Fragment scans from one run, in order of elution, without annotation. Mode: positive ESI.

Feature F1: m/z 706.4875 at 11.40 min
117.096	4
380.249	5
389.254	6
409.270	6
438.291	7
438.792	3
447.295	7
467.312	7
467.813	4
496.333	6
496.836	3
505.337	5
525.354	5
554.375	3
563.379	5
621.420	6
679.462	7
706.488	100

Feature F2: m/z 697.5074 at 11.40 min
117.095	94
175.138	68
233.179	53
380.251	75
389.254	72
409.272	97
438.291	86
447.294	100
467.311	90
496.333	88
505.338	84
525.353	54
563.377	74
621.420	62
679.463	71
695.478	58
695.729	66
695.975	56

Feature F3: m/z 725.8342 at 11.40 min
409.270	10
438.290	14
438.790	8
447.294	8
467.311	10
496.335	8
505.336	7
525.352	8
621.420	7
679.464	7
706.154	74
706.488	81
706.823	47
707.156	21
707.489	9
722.169	24
722.494	15
725.836	100

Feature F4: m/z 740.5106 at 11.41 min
117.095	7
175.137	6
431.283	5
438.291	6
447.294	5
460.304	7
467.310	6
489.324	6
496.333	7
518.347	5
547.365	5
679.464	5
720.828	16
721.164	19
721.497	11
721.836	5
737.507	7
740.511	100

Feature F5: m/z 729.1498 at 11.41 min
706.154	58
706.489	65
706.823	44
707.156	22
707.491	9
725.500	60
725.835	100
726.169	79
726.503	37
726.836	17
727.175	6

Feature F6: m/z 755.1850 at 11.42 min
117.095	4
175.137	4
395.255	3
409.268	3
424.274	4
438.291	4
453.296	6
467.312	4
482.316	5
505.338	4
511.338	4
540.357	3
679.464	4
706.152	3
706.488	5
706.821	3
737.505	4
755.185	100

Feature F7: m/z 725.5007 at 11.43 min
409.271	10
438.290	12
447.294	8
467.311	9
496.332	11
505.336	9
563.379	8
621.419	9
679.460	10
706.152	55
706.487	55
706.822	32
707.155	15
721.499	12
721.831	44
722.165	25
722.495	14
725.499	100

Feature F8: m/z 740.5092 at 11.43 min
117.095	5
402.261	4
409.271	6
431.284	5
438.291	4
447.295	5
460.303	6
467.310	5
489.322	5
496.333	4
505.334	4
525.354	5
679.461	4
720.829	10
721.162	11
721.498	6
737.506	6
740.510	100

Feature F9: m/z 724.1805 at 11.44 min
438.291	4
679.461	4
706.153	16
706.487	16
706.820	8
720.828	67
721.162	100
721.497	64
721.832	34
722.165	13
722.496	6

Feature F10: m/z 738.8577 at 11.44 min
117.094	20
175.137	16
431.283	18
438.288	21
447.295	19
460.302	17
467.310	21
496.332	19
505.336	16
518.345	16
563.378	16
679.462	16
720.830	24
721.159	21
735.505	85
735.839	100
736.173	67
736.506	38

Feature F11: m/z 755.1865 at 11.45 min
117.095	4
395.255	4
409.272	4
424.275	4
438.293	4
447.295	3
453.297	5
467.313	3
482.319	4
496.332	4
505.338	4
511.338	4
540.360	3
621.420	3
679.463	3
706.491	3
737.505	4
755.187	100

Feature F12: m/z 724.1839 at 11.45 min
409.272	6
438.292	6
447.294	6
467.312	6
496.336	5
505.337	5
621.421	5
679.462	6
706.154	20
706.489	17
706.824	9
720.830	66
721.164	100
721.498	69
721.832	33
722.168	13
722.231	5
722.493	6

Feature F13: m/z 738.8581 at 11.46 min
117.095	29
175.137	27
409.270	28
431.281	27
447.296	28
460.302	27
467.311	25
489.324	28
496.335	30
505.337	27
525.354	25
621.422	27
721.161	29
723.487	29
735.502	74
735.841	100
736.173	63
736.505	47

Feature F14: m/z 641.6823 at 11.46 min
117.096	6
380.251	6
389.255	5
409.770	4
431.282	4
438.293	4
447.293	6
467.315	8
496.334	5
505.317	5
525.358	9
554.373	7
554.878	5
581.362	4
583.393	5
592.387	6
639.397	5
641.683	100

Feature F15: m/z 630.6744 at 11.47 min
117.095	5
158.969	6
226.957	9
380.249	5
389.255	4
402.263	4
409.268	4
431.286	5
438.292	4
467.311	8
489.331	4
496.331	5
525.354	7
547.373	3
548.362	4
554.379	5
627.169	4
630.675	100

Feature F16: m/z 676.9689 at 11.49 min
117.096	48
447.295	41
490.319	37
496.332	46
497.320	41
505.329	38
525.352	35
526.345	38
533.353	37
584.390	35
584.889	32
673.959	45
674.458	81
674.703	100
674.951	64
675.202	54
675.457	56
676.962	42

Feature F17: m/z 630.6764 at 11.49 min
90.982	4
158.968	10
175.137	4
226.956	12
373.242	4
409.271	4
425.268	4
438.289	6
447.301	6
454.290	4
460.299	5
467.310	6
496.332	6
512.333	4
518.350	4
563.381	4
603.413	4
630.676	100

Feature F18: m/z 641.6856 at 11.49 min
117.096	5
133.087	5
175.138	4
380.250	7
409.271	7
438.289	5
447.290	6
460.298	6
467.313	7
496.335	7
497.328	4
525.358	7
525.850	5
554.372	4
563.376	5
583.399	5
639.419	4
641.683	100

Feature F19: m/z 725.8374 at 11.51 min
117.095	5
380.250	5
389.255	6
409.272	7
438.292	9
438.795	5
447.297	7
467.312	8
496.334	8
505.338	6
525.355	6
563.379	5
621.421	6
679.462	6
706.155	12
706.489	14
706.823	7
725.837	100

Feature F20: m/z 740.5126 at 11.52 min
117.096	5
402.264	4
409.272	4
431.284	5
438.292	5
447.299	4
460.305	4
467.313	5
489.328	5
496.333	4
505.340	4
518.348	4
547.369	4
563.379	4
679.463	4
723.491	4
737.506	5
740.512	100

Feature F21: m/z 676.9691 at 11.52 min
117.097	62
175.139	62
177.117	44
431.287	42
467.312	43
496.332	54
525.352	63
554.374	42
555.377	42
673.711	64
673.965	50
674.219	48
674.454	100
674.704	71
674.957	88
675.209	52
675.454	69
676.963	74

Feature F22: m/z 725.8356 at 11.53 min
117.095	5
380.250	5
389.255	6
409.271	8
438.292	8
447.296	7
467.312	9
496.334	7
505.337	5
525.354	6
554.374	4
563.379	5
621.421	5
679.463	7
706.154	8
706.488	9
706.821	4
725.836	100

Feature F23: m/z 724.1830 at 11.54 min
117.095	26
380.250	24
389.255	29
409.271	27
438.293	40
447.296	36
467.312	40
496.334	30
505.338	31
563.379	30
621.420	31
679.461	31
706.152	25
706.489	31
720.830	67
721.165	100
721.499	73
721.833	31

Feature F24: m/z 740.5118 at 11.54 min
117.095	4
380.250	3
409.272	4
431.283	4
438.292	4
447.296	5
460.304	5
467.313	5
489.326	5
496.334	4
505.339	3
518.348	3
525.353	4
665.449	3
679.463	4
723.489	4
737.503	4
740.512	100

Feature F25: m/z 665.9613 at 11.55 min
117.095	44
133.091	30
226.954	40
409.270	34
417.272	33
438.292	32
467.310	36
496.336	38
525.351	43
525.856	31
533.358	32
554.376	33
583.392	32
663.444	54
663.699	87
663.948	70
664.198	36
665.959	100

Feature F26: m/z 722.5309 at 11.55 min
117.096	40
175.138	30
380.249	43
389.254	44
409.271	61
438.292	62
438.794	32
447.296	57
467.311	67
467.815	34
496.333	50
496.837	31
505.338	48
525.356	43
563.379	44
621.420	46
679.461	54
720.829	100

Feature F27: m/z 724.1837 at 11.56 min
117.095	47
175.137	34
380.250	39
389.252	45
409.270	60
438.291	60
447.295	66
467.312	70
467.812	36
496.333	63
505.338	59
525.354	48
563.377	47
621.420	53
679.464	57
720.829	69
721.165	100
721.497	59

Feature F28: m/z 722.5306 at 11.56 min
117.095	54
380.249	56
389.254	60
409.270	95
438.292	97
438.792	55
447.296	92
467.313	88
467.814	52
496.333	85
496.836	52
505.338	69
525.355	64
554.374	47
563.379	73
621.420	67
679.463	82
720.828	100

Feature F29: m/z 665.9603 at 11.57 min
117.095	65
226.956	73
409.271	49
438.291	54
446.288	41
447.291	42
460.307	33
467.312	45
475.318	32
496.334	41
525.359	57
533.354	34
554.374	52
583.396	43
663.439	65
663.695	72
663.948	59
665.961	100

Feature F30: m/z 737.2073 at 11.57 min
117.096	86
389.255	68
402.262	76
409.270	80
431.282	80
433.280	64
438.290	94
447.297	83
460.303	100
467.312	89
489.326	86
496.333	74
518.346	69
525.356	63
547.365	63
621.420	61
679.465	66
723.488	60

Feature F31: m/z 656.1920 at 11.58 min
117.095	5
175.138	5
373.242	4
417.271	5
453.297	4
460.304	5
461.285	4
525.350	4
533.353	5
554.374	5
569.382	4
598.402	4
621.412	4
652.690	12
652.940	12
653.191	8
653.443	6
656.194	100

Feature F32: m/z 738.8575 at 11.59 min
117.095	100
389.252	70
402.262	66
409.270	78
431.280	71
433.279	68
438.290	75
447.295	92
460.302	88
467.311	92
489.324	98
496.332	79
505.335	68
518.346	72
621.418	64
665.444	71
679.461	74
723.486	65

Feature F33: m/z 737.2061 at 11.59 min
117.095	99
175.137	64
402.263	68
409.269	81
431.283	100
433.280	67
438.290	89
447.295	98
460.304	84
467.311	97
489.324	81
496.332	88
518.346	98
525.352	69
547.363	66
621.419	65
679.461	81
723.488	81

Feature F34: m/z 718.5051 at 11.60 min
117.095	81
175.137	66
233.177	52
380.248	49
389.253	66
409.271	67
438.290	79
447.295	100
467.312	86
467.813	40
496.330	72
496.837	38
505.337	78
525.352	55
554.372	51
563.378	71
621.419	75
679.464	72

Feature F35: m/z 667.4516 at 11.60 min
99.086	6
133.089	6
226.955	7
395.254	7
409.270	7
438.294	9
438.793	7
453.297	7
467.311	7
496.329	6
525.359	8
554.374	7
554.871	8
555.371	6
612.416	7
621.422	6
663.941	6
667.450	100

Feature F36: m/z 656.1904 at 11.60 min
117.096	5
409.271	4
424.273	4
438.292	5
446.284	3
453.304	5
460.309	4
482.318	5
496.330	4
511.336	4
525.351	3
526.346	4
540.358	5
569.383	4
576.386	3
583.397	4
652.938	8
656.192	100

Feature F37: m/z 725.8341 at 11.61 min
117.095	4
380.249	4
389.253	5
409.270	6
438.291	8
438.793	4
447.295	7
467.311	7
467.813	3
496.332	7
496.834	4
505.335	5
525.353	5
554.373	4
563.378	5
621.421	5
679.461	6
725.835	100

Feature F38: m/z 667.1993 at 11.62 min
117.094	6
157.125	5
226.956	7
409.269	8
438.287	8
447.293	6
467.309	10
467.811	4
496.329	6
496.834	7
525.353	7
533.344	6
554.369	5
563.378	5
569.386	4
621.423	5
663.694	5
667.198	100

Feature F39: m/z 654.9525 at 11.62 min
175.137	39
186.130	31
389.254	43
447.291	43
453.299	57
460.301	46
467.317	38
496.335	37
504.332	43
525.349	44
569.381	46
584.388	33
598.396	31
651.432	47
652.441	100
652.688	83
652.939	66
653.192	45

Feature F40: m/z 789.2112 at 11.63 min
117.095	4
175.138	3
409.270	4
438.289	4
446.290	4
447.298	3
467.316	4
475.310	4
504.332	4
505.335	3
533.353	3
563.381	3
621.420	3
679.463	3
737.504	3
740.175	4
740.512	4
789.208	100

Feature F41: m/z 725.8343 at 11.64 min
117.095	4
380.249	4
389.253	5
409.270	6
438.291	7
438.792	4
447.295	6
467.311	7
467.813	3
496.332	6
496.833	4
505.336	5
525.353	5
554.374	4
563.378	5
621.420	5
679.462	6
725.835	100

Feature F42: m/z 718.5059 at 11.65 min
117.095	84
175.137	66
186.128	43
233.179	41
380.250	57
389.252	61
409.270	83
438.291	100
447.296	95
467.311	95
496.333	81
505.336	83
525.355	58
554.376	41
563.378	73
621.420	75
679.462	75
714.980	39

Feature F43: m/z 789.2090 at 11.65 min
99.085	4
117.095	5
389.251	3
409.271	4
417.268	4
438.288	4
446.288	4
475.308	5
496.329	3
504.330	4
505.334	4
562.368	4
679.467	3
725.502	3
737.500	3
740.512	5
753.497	3
789.208	100

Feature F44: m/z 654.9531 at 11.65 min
117.095	59
409.269	72
431.278	80
438.289	74
438.789	69
467.311	74
482.312	80
489.324	79
496.335	91
497.322	66
525.350	85
525.854	61
554.373	86
576.387	81
651.440	70
652.438	100
652.685	100
653.406	64

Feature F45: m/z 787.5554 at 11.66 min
117.095	100
175.138	99
417.265	61
446.287	83
447.293	85
467.311	58
475.310	99
496.329	55
504.328	89
505.335	65
533.351	72
562.371	61
591.395	60
621.416	54
695.454	63
740.178	59
740.511	53
784.541	69

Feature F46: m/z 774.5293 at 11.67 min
117.095	5
175.136	4
389.253	4
409.268	5
424.275	5
438.290	4
447.293	4
453.295	7
467.312	6
482.318	5
496.330	4
525.354	4
540.358	4
725.501	8
725.833	11
726.169	5
737.501	3
774.532	100

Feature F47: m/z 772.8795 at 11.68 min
117.095	39
157.126	40
175.137	35
438.287	34
447.295	41
453.294	36
467.310	34
482.317	47
496.331	36
511.337	45
679.460	40
725.496	81
725.832	100
726.166	65
737.501	35
769.523	63
769.859	61
770.199	46

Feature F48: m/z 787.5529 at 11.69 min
99.084	59
117.094	100
157.126	75
175.137	77
233.179	60
388.246	74
409.271	81
438.287	82
447.296	69
475.306	79
505.334	81
511.339	61
525.354	69
562.370	75
679.459	61
695.453	59
737.500	80
740.513	67

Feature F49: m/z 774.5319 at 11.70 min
117.094	4
395.254	3
409.268	3
424.274	5
438.287	5
453.296	6
467.308	3
482.318	4
496.334	4
511.336	5
569.377	4
621.420	3
679.462	3
725.501	8
725.833	8
726.168	5
767.514	3
774.532	100

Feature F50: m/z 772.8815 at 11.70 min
117.095	64
175.136	51
424.274	62
438.291	43
447.294	42
453.294	58
482.320	41
496.333	44
505.337	41
511.339	46
679.468	41
725.501	100
725.833	98
726.168	72
737.501	50
769.525	64
769.862	53
770.196	45

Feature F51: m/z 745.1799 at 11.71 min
389.252	7
409.268	8
438.291	10
447.295	10
467.312	11
496.330	10
525.353	7
563.378	8
679.457	8
725.499	64
725.834	79
726.168	44
726.501	20
726.837	8
741.179	9
741.512	22
741.847	9
745.179	100

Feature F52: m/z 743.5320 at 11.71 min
725.500	16
725.832	17
726.167	10
740.174	66
740.509	100
740.843	66
741.177	33
741.511	14
741.846	5

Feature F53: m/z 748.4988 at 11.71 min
725.499	46
725.836	50
726.169	36
726.503	19
726.837	8
744.846	66
745.181	100
745.515	67
745.850	34
746.183	14
746.518	5

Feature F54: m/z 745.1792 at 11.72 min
117.095	7
380.249	7
389.252	7
409.269	8
438.290	9
447.294	8
467.310	10
496.332	7
505.337	8
525.350	8
563.377	7
725.499	55
725.834	55
726.167	38
726.501	17
737.502	9
741.510	17
745.180	100

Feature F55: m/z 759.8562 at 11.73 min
117.095	4
373.238	4
389.250	4
409.269	5
431.283	4
438.290	4
460.305	6
467.312	4
489.326	5
496.330	5
525.349	4
679.460	4
723.488	4
737.501	4
740.177	9
740.508	10
740.842	6
759.856	100

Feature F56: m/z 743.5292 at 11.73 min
438.289	4
467.309	4
496.333	4
725.498	20
725.833	19
726.167	9
740.174	64
740.508	100
740.843	69
741.178	33
741.511	12
741.843	5

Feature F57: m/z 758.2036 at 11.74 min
117.094	18
409.271	23
431.282	20
438.291	20
460.302	17
489.327	18
518.345	15
525.353	18
563.375	16
740.171	20
740.507	21
740.841	20
754.849	64
755.183	100
755.519	58
755.854	32
756.187	20
756.499	17

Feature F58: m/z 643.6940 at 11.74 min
117.095	43
175.135	39
431.288	41
438.289	48
467.313	77
496.329	41
496.841	39
505.337	36
511.837	42
518.337	53
541.342	36
547.366	53
554.379	36
640.409	92
640.910	100
641.420	72
641.681	38
641.927	72

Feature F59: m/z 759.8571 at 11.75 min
117.095	4
175.136	4
402.262	4
409.268	5
431.282	6
438.291	5
447.294	4
460.304	6
467.311	5
489.321	4
496.333	5
525.351	4
563.376	4
679.461	4
737.500	5
740.174	8
740.510	8
759.857	100

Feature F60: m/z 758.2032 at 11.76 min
117.095	38
175.138	35
409.268	29
431.282	27
438.291	28
447.295	32
467.309	35
489.325	38
496.330	33
518.344	27
679.457	36
737.499	28
740.177	35
740.513	38
754.850	92
755.185	100
755.519	72
755.856	47

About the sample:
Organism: Mus musculus
Acquired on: impact
Preparation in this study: Frozen fecal pellets extracted with 50% methanol; reverse-phase C18 LC-MS on a Bruker maXis Impact QTOF, ESI positive mode.
Method: LC-MS C18 positive ESI, maXis Impact
Infection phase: post
Time: day 28 post-infection
Health: Chagas disease (infected)
Treatment: Trypanosoma cruzi infection (CL+Luc)
Material: feces
Latitude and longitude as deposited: 32.84 N, 117.26 W
Extract: 50% methanol
Tags: Chagas, fecal, Trypanosoma cruzi
MassIVE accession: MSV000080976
